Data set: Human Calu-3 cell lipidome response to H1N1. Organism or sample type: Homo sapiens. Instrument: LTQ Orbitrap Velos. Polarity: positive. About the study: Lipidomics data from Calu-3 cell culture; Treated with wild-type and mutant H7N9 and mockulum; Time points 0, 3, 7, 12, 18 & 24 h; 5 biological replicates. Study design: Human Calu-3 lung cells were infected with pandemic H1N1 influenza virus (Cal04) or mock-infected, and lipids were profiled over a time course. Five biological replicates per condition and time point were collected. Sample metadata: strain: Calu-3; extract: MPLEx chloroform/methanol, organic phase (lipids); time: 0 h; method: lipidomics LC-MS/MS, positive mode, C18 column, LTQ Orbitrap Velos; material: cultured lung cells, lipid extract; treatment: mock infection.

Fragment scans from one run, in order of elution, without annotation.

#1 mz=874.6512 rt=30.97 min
329.1931 (I=6)
504.4054 (I=6)
590.2485 (I=10)
601.5088 (I=5)
620.4215 (I=6)
689.7292 (I=100)
701.4998 (I=6)
733.0198 (I=5)
739.2466 (I=5)
774.5110 (I=6)
787.5697 (I=62)
789.5852 (I=7)
811.0897 (I=5)
813.6494 (I=7)
814.4648 (I=6)
815.5746 (I=19)
816.3972 (I=10)
817.3206 (I=9)
852.0055 (I=7)
856.4878 (I=28)
857.4976 (I=15)
859.3807 (I=6)

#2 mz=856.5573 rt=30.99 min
184.0845 (I=93)
306.1671 (I=11)
572.3086 (I=14)
573.3516 (I=21)
592.5464 (I=8)
629.5485 (I=8)
637.2119 (I=8)
673.7406 (I=10)
769.5503 (I=100)
770.8104 (I=20)
771.6298 (I=21)
793.5808 (I=14)
796.5604 (I=10)
797.6937 (I=22)
798.9091 (I=14)
800.8726 (I=8)
813.6387 (I=13)
814.7069 (I=8)
820.4590 (I=12)
838.0104 (I=9)
838.8091 (I=40)
839.5848 (I=23)

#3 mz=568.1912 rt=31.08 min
371.0160 (I=32)
421.0889 (I=2)
432.2588 (I=5)
461.7542 (I=2)
483.0593 (I=2)
504.9486 (I=2)
507.6068 (I=3)
508.6027 (I=3)
509.7433 (I=6)
510.7142 (I=4)
517.4924 (I=2)
519.1056 (I=100)
519.9274 (I=3)
524.3318 (I=2)
527.0681 (I=3)
532.5253 (I=4)
533.3813 (I=6)
549.5339 (I=9)
550.4324 (I=20)
551.3093 (I=15)
552.0843 (I=3)
559.7831 (I=3)

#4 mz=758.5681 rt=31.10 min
183.9532 (I=100)
280.9825 (I=24)
282.0636 (I=4)
341.0381 (I=6)
355.0867 (I=5)
364.3291 (I=4)
420.4268 (I=4)
429.1509 (I=12)
430.1144 (I=3)
474.8198 (I=4)
503.1098 (I=33)
504.2133 (I=8)
520.3333 (I=7)
639.2946 (I=3)
698.0811 (I=4)
698.8846 (I=6)
699.6034 (I=4)
700.3241 (I=5)
722.1373 (I=4)
726.7812 (I=3)
740.6580 (I=20)
741.6403 (I=4)

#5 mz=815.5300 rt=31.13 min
183.9982 (I=60)
407.3409 (I=15)
470.4492 (I=14)
503.1891 (I=15)
504.4620 (I=17)
505.2935 (I=96)
556.4367 (I=23)
592.6935 (I=18)
623.3268 (I=19)
630.6111 (I=28)
632.6925 (I=18)
717.6885 (I=38)
723.1353 (I=20)
730.7117 (I=18)
753.6130 (I=20)
755.6680 (I=30)
756.9905 (I=21)
788.7244 (I=18)
797.0533 (I=28)
797.8612 (I=100)
798.5795 (I=21)
807.5701 (I=16)

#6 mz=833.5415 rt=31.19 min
107.0491 (I=71)
147.0808 (I=2)
163.1115 (I=100)
184.0729 (I=51)
185.0766 (I=6)
204.9412 (I=2)
213.0905 (I=15)
219.1739 (I=82)
244.8979 (I=2)
329.9638 (I=2)
334.1754 (I=3)
350.6821 (I=2)
360.9467 (I=2)
370.8093 (I=2)
380.1816 (I=11)
429.5213 (I=2)
440.2158 (I=3)
486.2228 (I=24)
498.2219 (I=20)
546.2572 (I=4)
592.2641 (I=15)
746.4770 (I=12)

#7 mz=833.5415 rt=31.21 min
184.0363 (I=3)
219.1480 (I=2)
355.1782 (I=3)
466.1104 (I=2)
486.2476 (I=4)
509.2762 (I=2)
592.2412 (I=65)
592.8984 (I=5)
605.2969 (I=2)
648.2752 (I=100)
649.5570 (I=2)
703.1672 (I=4)
703.8159 (I=5)
704.4546 (I=40)
705.6451 (I=2)
745.5050 (I=5)
746.4901 (I=19)
747.8075 (I=4)
774.3207 (I=3)
805.7595 (I=4)
815.6182 (I=10)
816.5468 (I=4)

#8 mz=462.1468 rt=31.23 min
119.9731 (I=32)
129.1571 (I=35)
162.0099 (I=99)
178.0271 (I=85)
183.9470 (I=31)
229.9244 (I=62)
324.9666 (I=33)
341.0170 (I=100)
346.2879 (I=40)
357.9853 (I=37)
359.0295 (I=75)
385.8879 (I=38)
388.6714 (I=41)
403.2761 (I=42)
426.3224 (I=39)
455.2631 (I=39)

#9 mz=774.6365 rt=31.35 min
184.0649 (I=100)
185.0110 (I=4)
186.0034 (I=2)
436.4363 (I=3)
510.3759 (I=2)
564.2828 (I=2)
574.6292 (I=3)
589.8297 (I=2)
617.6348 (I=2)
655.9601 (I=2)
667.1960 (I=2)
669.5673 (I=3)
687.7913 (I=2)
714.5972 (I=5)
718.3831 (I=3)
728.8112 (I=3)
731.5209 (I=6)
738.7771 (I=3)
752.8619 (I=2)
756.6499 (I=19)
757.5779 (I=6)
764.0100 (I=2)

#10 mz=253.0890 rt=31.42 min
99.0885 (I=4)
111.1026 (I=3)
125.1419 (I=3)
135.0891 (I=5)
137.1528 (I=7)
147.1111 (I=3)
151.0580 (I=8)
169.0384 (I=8)
174.9752 (I=21)
176.9962 (I=14)
183.1575 (I=3)
189.1325 (I=3)
193.0269 (I=35)
195.0463 (I=52)
196.1703 (I=4)
197.1450 (I=3)
207.1914 (I=18)
211.0598 (I=95)
217.2292 (I=16)
225.1386 (I=5)
235.1775 (I=100)
236.1656 (I=12)

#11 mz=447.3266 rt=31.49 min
99.0979 (I=6)
141.0900 (I=77)
148.9750 (I=7)
228.2192 (I=79)
229.1081 (I=53)
241.1628 (I=13)
242.2515 (I=11)
289.1400 (I=99)
307.2023 (I=42)
329.4024 (I=6)
341.0952 (I=6)
361.9331 (I=6)
387.1611 (I=25)
388.9030 (I=8)
391.2707 (I=8)
405.9949 (I=7)
411.3630 (I=8)
419.4456 (I=8)
429.3533 (I=51)
430.3974 (I=14)
431.1214 (I=100)
432.4193 (I=57)

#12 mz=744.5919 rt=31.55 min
183.9530 (I=100)
335.3543 (I=2)
398.3236 (I=2)
462.3311 (I=2)
466.0142 (I=2)
504.4143 (I=6)
549.5127 (I=2)
554.5213 (I=3)
573.4620 (I=3)
591.3563 (I=3)
603.6531 (I=28)
659.3214 (I=5)
683.8088 (I=5)
684.7400 (I=10)
685.5707 (I=10)
686.4639 (I=3)
708.5447 (I=3)
715.4120 (I=2)
718.2216 (I=2)
726.3706 (I=19)
727.3439 (I=11)
728.3004 (I=2)

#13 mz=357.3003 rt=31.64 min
113.1311 (I=5)
114.9903 (I=37)
132.9713 (I=38)
137.1356 (I=5)
195.1315 (I=5)
227.1609 (I=33)
236.1844 (I=4)
245.1667 (I=100)
267.0598 (I=7)
268.0554 (I=15)
269.0583 (I=92)
270.0174 (I=18)
283.1113 (I=23)
297.1249 (I=11)
301.1447 (I=5)
311.3729 (I=7)
314.9688 (I=13)
339.2066 (I=66)
340.1330 (I=16)
341.1016 (I=8)
342.1451 (I=5)
348.7574 (I=5)

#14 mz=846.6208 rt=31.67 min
564.3057 (I=24)
585.5000 (I=6)
608.4666 (I=7)
649.6531 (I=5)
661.7178 (I=100)
685.2843 (I=6)
718.3008 (I=8)
724.4397 (I=7)
741.5990 (I=7)
748.7174 (I=23)
759.6791 (I=22)
764.4583 (I=13)
775.0490 (I=5)
783.4027 (I=10)
786.6694 (I=17)
787.7982 (I=13)
788.6403 (I=19)
803.2491 (I=13)
824.9985 (I=11)
828.4062 (I=39)
829.0551 (I=14)
830.1592 (I=8)

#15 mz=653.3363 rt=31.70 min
184.0725 (I=2)
227.0457 (I=1)
229.0969 (I=1)
255.0779 (I=2)
281.1297 (I=6)
283.1090 (I=6)
297.1243 (I=3)
311.1400 (I=10)
313.1184 (I=1)
337.1923 (I=6)
339.1725 (I=1)
353.1866 (I=1)
367.2030 (I=9)
369.1828 (I=1)
391.1098 (I=1)
447.1696 (I=3)
485.1424 (I=1)
541.2109 (I=13)
565.2462 (I=1)
597.2728 (I=60)
621.3077 (I=1)
653.3361 (I=100)

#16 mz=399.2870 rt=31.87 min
128.9962 (I=3)
199.0306 (I=14)
255.1121 (I=29)
273.2415 (I=6)
296.3706 (I=2)
299.1220 (I=100)
309.2535 (I=1)
323.0453 (I=1)
339.2304 (I=3)
343.0897 (I=2)
353.2833 (I=2)
363.3160 (I=1)
381.2783 (I=16)
382.2798 (I=2)

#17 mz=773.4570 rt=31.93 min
184.0385 (I=100)
185.0466 (I=19)
471.1076 (I=4)
489.8563 (I=4)
505.3534 (I=4)
509.5041 (I=8)
519.1079 (I=4)
581.0963 (I=6)
625.6362 (I=5)
632.7485 (I=6)
633.3621 (I=4)
642.6315 (I=4)
653.1965 (I=9)
675.5479 (I=11)
711.2808 (I=4)
713.2053 (I=4)
714.5223 (I=16)
728.5651 (I=4)
741.6836 (I=4)
743.9293 (I=5)
755.6295 (I=19)
756.6436 (I=16)

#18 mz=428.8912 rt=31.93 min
98.9842 (I=100)
138.9927 (I=1)
149.0446 (I=7)
167.0551 (I=1)
208.9528 (I=21)
225.0432 (I=1)
309.2771 (I=1)
311.2940 (I=1)
318.9213 (I=1)
324.9868 (I=2)
341.0174 (I=8)
359.0280 (I=14)
361.9623 (I=4)
370.9620 (I=3)
371.9581 (I=4)

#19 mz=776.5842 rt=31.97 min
177.1148 (I=9)
183.9961 (I=62)
372.2808 (I=16)
392.9406 (I=11)
487.2368 (I=13)
590.8513 (I=16)
591.6063 (I=100)
602.3785 (I=13)
620.1649 (I=12)
654.9279 (I=11)
672.3336 (I=9)
703.3358 (I=12)
714.9492 (I=16)
716.7260 (I=12)
717.6755 (I=26)
732.0629 (I=8)
733.1746 (I=12)
738.7013 (I=11)
744.4741 (I=12)
758.5150 (I=27)
759.5571 (I=41)
765.0636 (I=9)

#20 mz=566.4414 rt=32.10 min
369.2744 (I=100)
370.9519 (I=6)
372.0005 (I=8)
437.2079 (I=6)
448.6997 (I=6)
463.0002 (I=6)
468.7318 (I=7)
480.7592 (I=11)
482.0669 (I=10)
492.3143 (I=7)
503.9414 (I=6)
505.1691 (I=10)
506.3672 (I=27)
507.3988 (I=18)
508.4068 (I=21)
521.5948 (I=11)
522.7481 (I=13)
530.7320 (I=6)
531.9048 (I=6)
548.2468 (I=82)
549.4052 (I=74)
557.7963 (I=25)

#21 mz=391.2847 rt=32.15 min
71.0957 (I=6)
113.0834 (I=30)
148.9671 (I=84)
166.9514 (I=16)
233.1476 (I=2)
247.0788 (I=2)
251.0408 (I=2)
261.0544 (I=25)
275.0829 (I=3)
279.1150 (I=100)
289.1232 (I=2)
373.3077 (I=2)

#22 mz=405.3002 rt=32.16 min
113.1338 (I=22)
127.1304 (I=25)
141.1181 (I=65)
149.0584 (I=35)
233.1148 (I=8)
247.0818 (I=100)
261.1471 (I=51)
265.1101 (I=21)
275.0380 (I=48)
279.1244 (I=12)
288.3241 (I=7)
289.2270 (I=83)
293.2372 (I=8)
307.1954 (I=13)
311.2778 (I=2)
335.3113 (I=3)
345.2115 (I=6)
363.2769 (I=5)
369.3124 (I=7)
377.1581 (I=2)
387.2869 (I=36)
388.2203 (I=8)

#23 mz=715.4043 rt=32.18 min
491.1527 (I=1)
547.2162 (I=15)
603.2784 (I=100)
659.3407 (I=37)
715.4023 (I=9)

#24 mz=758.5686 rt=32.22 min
183.9538 (I=100)
280.9594 (I=26)
281.8945 (I=4)
354.9805 (I=5)
429.0418 (I=12)
430.0779 (I=4)
502.5153 (I=4)
503.1992 (I=19)
504.1566 (I=9)
520.5125 (I=4)
604.6187 (I=4)
617.5858 (I=3)
651.2303 (I=2)
674.1415 (I=2)
698.4879 (I=4)
699.4498 (I=7)
700.2804 (I=3)
714.1758 (I=4)
715.3760 (I=3)
727.6841 (I=4)
740.3793 (I=9)
741.3048 (I=11)

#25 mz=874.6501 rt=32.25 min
309.2571 (I=9)
590.3101 (I=22)
592.4741 (I=11)
601.5919 (I=10)
610.4247 (I=9)
612.7335 (I=9)
689.6196 (I=100)
690.9779 (I=11)
734.6530 (I=9)
759.4742 (I=9)
770.5249 (I=9)
776.6240 (I=21)
787.5839 (I=94)
788.5371 (I=13)
814.4034 (I=11)
815.5215 (I=19)
830.1682 (I=12)
837.4070 (I=11)
838.6299 (I=12)
856.5782 (I=55)
857.5460 (I=14)
865.3854 (I=69)

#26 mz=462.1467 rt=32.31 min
162.0085 (I=32)
207.0208 (I=18)
224.9810 (I=26)
341.0167 (I=47)
359.0281 (I=100)

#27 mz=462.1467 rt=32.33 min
177.9522 (I=4)
190.7740 (I=4)
195.0934 (I=5)
343.8286 (I=5)
359.8938 (I=4)
362.2029 (I=4)
375.9561 (I=5)
377.1086 (I=5)
378.2462 (I=5)
387.3972 (I=20)
401.1462 (I=6)
402.0967 (I=6)
403.3313 (I=12)
404.3253 (I=4)
420.2836 (I=5)
426.1035 (I=8)
427.4138 (I=4)
433.1766 (I=4)
434.3402 (I=5)
443.4846 (I=32)
444.9456 (I=100)
446.8586 (I=6)

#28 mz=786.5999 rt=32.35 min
183.9864 (I=100)
184.9693 (I=2)
364.1770 (I=2)
417.2057 (I=2)
503.2961 (I=4)
504.6916 (I=2)
505.3401 (I=2)
514.3736 (I=2)
522.3628 (I=3)
586.4484 (I=2)
601.6049 (I=3)
603.6036 (I=3)
655.5353 (I=1)
706.6560 (I=2)
727.5278 (I=4)
731.3582 (I=2)
743.7059 (I=2)
744.4851 (I=2)
751.2601 (I=2)
756.0240 (I=4)
768.5289 (I=6)
769.5786 (I=5)

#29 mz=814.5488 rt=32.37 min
184.0667 (I=100)
208.0968 (I=31)
208.9868 (I=12)
306.1696 (I=15)
503.3234 (I=15)
530.2155 (I=16)
531.3120 (I=16)
574.2433 (I=11)
575.2642 (I=13)
607.7063 (I=35)
629.6813 (I=57)
642.4612 (I=13)
673.4685 (I=24)
714.7386 (I=12)
716.7333 (I=44)
727.5571 (I=37)
731.8154 (I=13)
752.4869 (I=11)
755.4054 (I=32)
795.5239 (I=18)
796.5577 (I=61)
797.6570 (I=66)

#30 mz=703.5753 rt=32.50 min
183.9961 (I=100)
364.2765 (I=7)
365.3584 (I=5)
416.3834 (I=2)
441.2774 (I=2)
485.2525 (I=6)
489.8723 (I=2)
503.8250 (I=2)
504.4382 (I=5)
518.6797 (I=3)
605.7419 (I=5)
618.1000 (I=3)
619.0998 (I=3)
625.3813 (I=2)
640.5576 (I=3)
643.2384 (I=5)
667.1834 (I=2)
676.2428 (I=2)
685.7487 (I=19)
686.7083 (I=7)
694.4535 (I=6)
695.1713 (I=4)

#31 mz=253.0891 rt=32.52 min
123.0438 (I=5)
141.0824 (I=3)
147.0482 (I=4)
151.1121 (I=3)
161.0139 (I=4)
169.1215 (I=5)
175.0391 (I=13)
176.9837 (I=12)
181.1620 (I=5)
183.0151 (I=4)
189.2139 (I=2)
193.0252 (I=40)
195.0177 (I=46)
197.0748 (I=10)
207.1736 (I=18)
209.1500 (I=3)
210.9751 (I=76)
211.7814 (I=3)
217.1555 (I=11)
225.1572 (I=2)
235.1276 (I=100)
236.1869 (I=3)

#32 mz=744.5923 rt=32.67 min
183.9896 (I=100)
185.0912 (I=2)
281.2256 (I=2)
333.1632 (I=10)
360.0450 (I=2)
421.3258 (I=2)
480.3491 (I=3)
482.3688 (I=2)
504.2889 (I=3)
603.6301 (I=17)
646.6368 (I=4)
659.4611 (I=5)
684.2986 (I=10)
685.5911 (I=11)
699.7271 (I=2)
700.3560 (I=2)
701.7523 (I=3)
708.2823 (I=3)
709.5049 (I=2)
723.0781 (I=3)
726.2675 (I=17)
727.4764 (I=19)

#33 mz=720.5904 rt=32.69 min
184.0061 (I=100)
185.1639 (I=2)
294.1630 (I=3)
429.4294 (I=2)
540.9918 (I=2)
573.9398 (I=2)
597.9912 (I=2)
606.5857 (I=2)
635.5913 (I=2)
636.9380 (I=2)
656.3135 (I=2)
657.2876 (I=2)
660.2080 (I=6)
662.4430 (I=3)
676.4957 (I=3)
677.3256 (I=2)
684.0586 (I=3)
685.2888 (I=2)
698.1576 (I=2)
702.3669 (I=18)
703.4261 (I=11)
711.3690 (I=4)

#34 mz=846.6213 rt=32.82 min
339.2509 (I=7)
398.3376 (I=8)
465.3760 (I=8)
564.3788 (I=39)
588.2372 (I=6)
605.8688 (I=10)
618.3365 (I=7)
661.6887 (I=98)
662.4331 (I=8)
663.5415 (I=6)
726.6801 (I=7)
732.4579 (I=8)
759.6332 (I=31)
772.4622 (I=11)
786.9235 (I=19)
787.7128 (I=37)
788.7711 (I=10)
800.8301 (I=10)
828.6146 (I=66)
829.7805 (I=13)
837.3768 (I=10)
846.6115 (I=100)

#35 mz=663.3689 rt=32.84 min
121.0838 (I=5)
134.1606 (I=5)
164.8171 (I=5)
167.1559 (I=5)
184.0731 (I=14)
345.6847 (I=5)
399.1444 (I=9)
434.9158 (I=7)
439.2027 (I=7)
457.6820 (I=4)
495.2655 (I=60)
551.3284 (I=62)
604.6502 (I=6)
605.3155 (I=100)
607.3873 (I=8)

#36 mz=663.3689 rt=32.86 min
265.1960 (I=4)
323.2581 (I=3)
339.2875 (I=3)
505.4503 (I=4)
527.2944 (I=3)
551.3568 (I=6)
561.0334 (I=3)
565.1981 (I=3)
577.7441 (I=5)
578.8021 (I=3)
588.9266 (I=4)
599.7763 (I=3)
603.1657 (I=3)
605.3494 (I=39)
607.3657 (I=100)
609.0787 (I=3)
618.9445 (I=3)
627.3894 (I=3)
628.0961 (I=4)
637.2825 (I=2)
645.3106 (I=16)
646.3862 (I=5)

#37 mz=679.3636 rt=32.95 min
133.0855 (I=11)
174.0081 (I=5)
184.0728 (I=100)
185.0766 (I=8)
265.9959 (I=6)
324.7210 (I=5)
344.6967 (I=5)
354.9246 (I=6)
410.4917 (I=6)
423.6747 (I=7)
437.1513 (I=5)
563.0538 (I=6)
621.3084 (I=10)
679.3680 (I=7)

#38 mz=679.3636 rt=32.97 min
184.1066 (I=23)
380.2463 (I=13)
381.1148 (I=11)
390.1921 (I=10)
409.0417 (I=12)
435.3398 (I=15)
469.4578 (I=19)
517.0384 (I=10)
579.2870 (I=10)
593.8997 (I=12)
616.0883 (I=14)
618.8784 (I=13)
621.3519 (I=100)
623.5663 (I=22)
635.0101 (I=23)
643.0905 (I=21)
648.3135 (I=11)
656.4709 (I=16)
660.9148 (I=35)
661.7333 (I=68)
662.5526 (I=91)
670.2954 (I=13)

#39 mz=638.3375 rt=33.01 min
147.1168 (I=4)
184.0730 (I=5)
247.0555 (I=4)
276.7398 (I=3)
311.2922 (I=5)
337.0257 (I=5)
393.0841 (I=12)
394.0888 (I=11)
438.9146 (I=4)
439.3577 (I=4)
444.0127 (I=3)
525.1798 (I=9)
526.1816 (I=35)
576.8193 (I=4)
581.2397 (I=8)
582.2449 (I=100)
621.3094 (I=32)

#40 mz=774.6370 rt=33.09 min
183.9851 (I=100)
339.2749 (I=2)
411.2038 (I=2)
435.3432 (I=2)
441.0338 (I=2)
508.4819 (I=2)
535.3689 (I=2)
589.6068 (I=2)
610.6483 (I=2)
617.4947 (I=2)
646.5172 (I=2)
700.6289 (I=2)
714.5248 (I=4)
718.3954 (I=3)
729.3048 (I=2)
730.2552 (I=2)
733.2765 (I=3)
738.6406 (I=3)
743.2001 (I=2)
752.1355 (I=2)
756.6517 (I=17)
757.4722 (I=7)

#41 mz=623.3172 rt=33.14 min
215.1628 (I=1)
241.1328 (I=2)
242.1284 (I=2)
243.1661 (I=1)
271.1691 (I=2)
272.1733 (I=4)
273.1640 (I=2)
280.1097 (I=1)
335.2146 (I=3)
336.1448 (I=4)
337.1328 (I=4)
433.1445 (I=3)
434.1733 (I=8)
435.1638 (I=8)
454.1385 (I=2)
455.1457 (I=1)
510.2168 (I=7)
511.2003 (I=13)
565.5049 (I=1)
566.3367 (I=12)
567.2642 (I=45)
623.3243 (I=100)

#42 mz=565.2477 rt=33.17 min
159.0574 (I=1)
215.0833 (I=5)
241.1697 (I=3)
243.1503 (I=1)
271.1493 (I=10)
279.1161 (I=6)
335.1399 (I=17)
377.0965 (I=2)
453.0865 (I=7)
509.1792 (I=100)

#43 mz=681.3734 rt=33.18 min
323.2951 (I=1)
355.8609 (I=2)
419.3773 (I=2)
429.2424 (I=1)
519.5852 (I=2)
560.2799 (I=1)
584.7682 (I=1)
593.4246 (I=1)
605.3140 (I=1)
621.3387 (I=100)
622.3373 (I=10)
623.1280 (I=3)
636.6852 (I=1)
638.0316 (I=3)
639.8832 (I=3)
645.6036 (I=1)
651.4160 (I=2)
652.2884 (I=1)
663.2653 (I=4)
664.3142 (I=7)
670.1355 (I=1)
673.0419 (I=6)

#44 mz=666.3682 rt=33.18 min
147.1166 (I=5)
159.0802 (I=3)
193.0411 (I=2)
213.1633 (I=2)
215.1426 (I=7)
223.0514 (I=22)
241.0622 (I=3)
243.1739 (I=2)
244.9968 (I=3)
271.2052 (I=12)
279.1143 (I=23)
295.1090 (I=2)
297.1245 (I=3)
321.0285 (I=3)
335.1768 (I=8)
377.0907 (I=5)
397.0600 (I=4)
433.1536 (I=32)
453.1222 (I=26)
509.1846 (I=52)
565.2465 (I=6)
621.3095 (I=100)

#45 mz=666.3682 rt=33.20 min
193.9879 (I=1)
327.3217 (I=2)
346.3158 (I=1)
365.3354 (I=1)
401.2225 (I=1)
542.6211 (I=12)
609.3964 (I=3)
621.4330 (I=100)
622.4269 (I=1)
630.0562 (I=2)
648.7159 (I=3)

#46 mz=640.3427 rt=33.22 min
227.0612 (I=18)
283.2554 (I=26)
311.2356 (I=20)
408.4156 (I=11)
415.0849 (I=12)
416.4973 (I=13)
452.4374 (I=17)
453.4768 (I=12)
521.7856 (I=14)
530.6370 (I=10)
542.6417 (I=12)
556.1212 (I=12)
575.1664 (I=21)
580.2863 (I=19)
583.3076 (I=45)
584.3092 (I=100)
592.7769 (I=13)
594.5423 (I=12)
605.0339 (I=12)
622.2076 (I=87)
623.4822 (I=72)
625.2817 (I=12)

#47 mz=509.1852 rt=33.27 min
223.0139 (I=12)
240.9704 (I=1)
279.0602 (I=8)
297.0757 (I=2)
397.0677 (I=4)
453.1012 (I=100)
453.7204 (I=3)

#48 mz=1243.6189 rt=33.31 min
280.1480 (I=7)
336.1813 (I=4)
509.2655 (I=6)
566.4530 (I=1)
621.3214 (I=70)
622.3815 (I=100)
623.3560 (I=83)
977.7946 (I=5)
986.8721 (I=4)
1157.4954 (I=3)
1210.9598 (I=11)
1232.9255 (I=3)

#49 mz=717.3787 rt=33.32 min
97.0759 (I=19)
106.8919 (I=7)
130.8892 (I=6)
148.8657 (I=6)
176.9096 (I=6)
183.0951 (I=5)
184.0729 (I=100)
185.0757 (I=11)
209.1236 (I=5)
217.1589 (I=8)
219.1740 (I=41)
238.7714 (I=6)
252.0246 (I=5)
475.8338 (I=7)
509.1677 (I=10)
510.3567 (I=5)
528.7854 (I=5)
623.3757 (I=5)

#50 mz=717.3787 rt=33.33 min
184.0179 (I=17)
216.9618 (I=30)
449.0602 (I=13)
484.4389 (I=21)
513.0591 (I=78)
513.8638 (I=30)
603.2280 (I=16)
621.5303 (I=26)
644.3660 (I=16)
659.5471 (I=12)
661.3575 (I=100)
670.5973 (I=52)
675.5342 (I=46)
686.8612 (I=22)
690.3872 (I=28)
698.7611 (I=49)
700.1510 (I=55)
703.3987 (I=50)

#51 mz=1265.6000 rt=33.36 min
643.3254 (I=66)
644.2621 (I=100)
645.3151 (I=83)
717.1699 (I=2)
780.1818 (I=2)
854.3027 (I=2)
1173.6700 (I=3)
1233.8425 (I=3)
1235.5024 (I=2)

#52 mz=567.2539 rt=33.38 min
215.1885 (I=2)
216.0618 (I=2)
217.1703 (I=2)
241.1850 (I=2)
242.1951 (I=2)
243.1712 (I=2)
271.1169 (I=4)
272.1489 (I=6)
273.1530 (I=4)
280.1815 (I=3)
281.2223 (I=2)
335.1079 (I=5)
336.1309 (I=8)
337.2180 (I=9)
377.2105 (I=1)
378.0458 (I=2)
379.1886 (I=2)
454.2199 (I=2)
455.1620 (I=3)
509.2299 (I=1)
510.2039 (I=30)
511.2105 (I=100)

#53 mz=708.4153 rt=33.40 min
111.1393 (I=5)
111.8485 (I=5)
169.1896 (I=6)
179.9314 (I=5)
184.0729 (I=100)
185.0768 (I=16)
223.1571 (I=5)
278.9378 (I=5)
285.8222 (I=5)
295.1299 (I=6)
380.7881 (I=5)
389.9315 (I=5)
427.6810 (I=5)
453.0963 (I=9)
510.1691 (I=11)
520.5591 (I=6)
582.5535 (I=6)
621.3116 (I=25)
668.7723 (I=6)

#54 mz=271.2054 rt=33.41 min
121.1466 (I=10)
131.1404 (I=3)
159.0488 (I=55)
215.0872 (I=100)
215.8374 (I=7)
229.1797 (I=6)
253.1748 (I=9)

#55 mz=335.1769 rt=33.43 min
192.9659 (I=2)
197.0338 (I=2)
205.1413 (I=2)
213.0256 (I=7)
215.0757 (I=9)
222.9904 (I=24)
231.1771 (I=2)
243.0858 (I=48)
249.0778 (I=3)
253.1920 (I=2)
271.2841 (I=36)
277.2054 (I=12)
278.0331 (I=3)
279.0578 (I=98)
281.1990 (I=9)
283.1060 (I=1)
291.0450 (I=1)
305.1992 (I=7)
307.1859 (I=1)
335.1732 (I=100)

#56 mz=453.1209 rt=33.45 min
141.0700 (I=2)
143.0857 (I=3)
147.0206 (I=1)
159.0805 (I=6)
175.0156 (I=5)
205.0413 (I=3)
211.0519 (I=2)
223.0518 (I=100)
231.0782 (I=1)
239.0468 (I=2)
241.0625 (I=30)
267.1142 (I=1)
279.1147 (I=11)
297.1252 (I=7)
397.0601 (I=47)
453.1228 (I=59)

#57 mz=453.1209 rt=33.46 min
222.9930 (I=23)
241.0350 (I=2)
279.0426 (I=6)
297.1371 (I=1)
397.0515 (I=100)

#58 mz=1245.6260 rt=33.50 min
438.2530 (I=31)
624.5548 (I=10)
764.3989 (I=15)
858.0525 (I=64)
1037.6227 (I=100)
1115.1686 (I=24)
1219.8544 (I=94)
1227.0765 (I=28)
1235.3834 (I=22)
1243.3743 (I=76)

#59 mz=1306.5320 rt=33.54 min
629.1699 (I=2)
669.1981 (I=4)
670.2018 (I=4)
683.2294 (I=7)
684.2337 (I=16)
685.2305 (I=100)
686.2332 (I=89)
1297.3344 (I=1)
1306.5398 (I=5)

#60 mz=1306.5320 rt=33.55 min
669.2672 (I=3)
670.2669 (I=2)
683.4221 (I=9)
684.3116 (I=20)
685.2928 (I=100)
686.2587 (I=67)
687.1547 (I=2)
1038.6323 (I=2)

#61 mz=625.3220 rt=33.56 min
147.1165 (I=3)
148.1202 (I=3)
149.1227 (I=1)
190.1678 (I=1)
240.0496 (I=1)
244.9970 (I=1)
246.0024 (I=1)
247.0016 (I=2)
248.0042 (I=1)
281.1188 (I=1)
297.1141 (I=1)
323.0303 (I=1)
324.0355 (I=1)
378.0967 (I=1)
379.0961 (I=2)
380.0996 (I=2)
381.1006 (I=1)
434.1560 (I=3)
435.1591 (I=11)
436.1615 (I=19)
437.1647 (I=12)
625.3219 (I=100)

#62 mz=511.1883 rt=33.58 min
223.0515 (I=12)
224.0550 (I=11)
225.0571 (I=7)
241.0620 (I=1)
242.0651 (I=2)
243.0677 (I=1)
279.1144 (I=3)
280.1175 (I=5)
281.1205 (I=4)
297.1244 (I=1)
298.1283 (I=2)
299.1310 (I=2)
398.0633 (I=2)
399.0652 (I=3)
454.1253 (I=7)
455.1285 (I=27)
511.1906 (I=100)

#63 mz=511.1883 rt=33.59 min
223.0033 (I=5)
224.0149 (I=6)
225.0323 (I=4)
279.0945 (I=3)
280.0909 (I=4)
281.0992 (I=4)
398.0559 (I=2)
399.0598 (I=3)
453.2103 (I=2)
454.1728 (I=25)
455.1383 (I=100)
455.9142 (I=1)
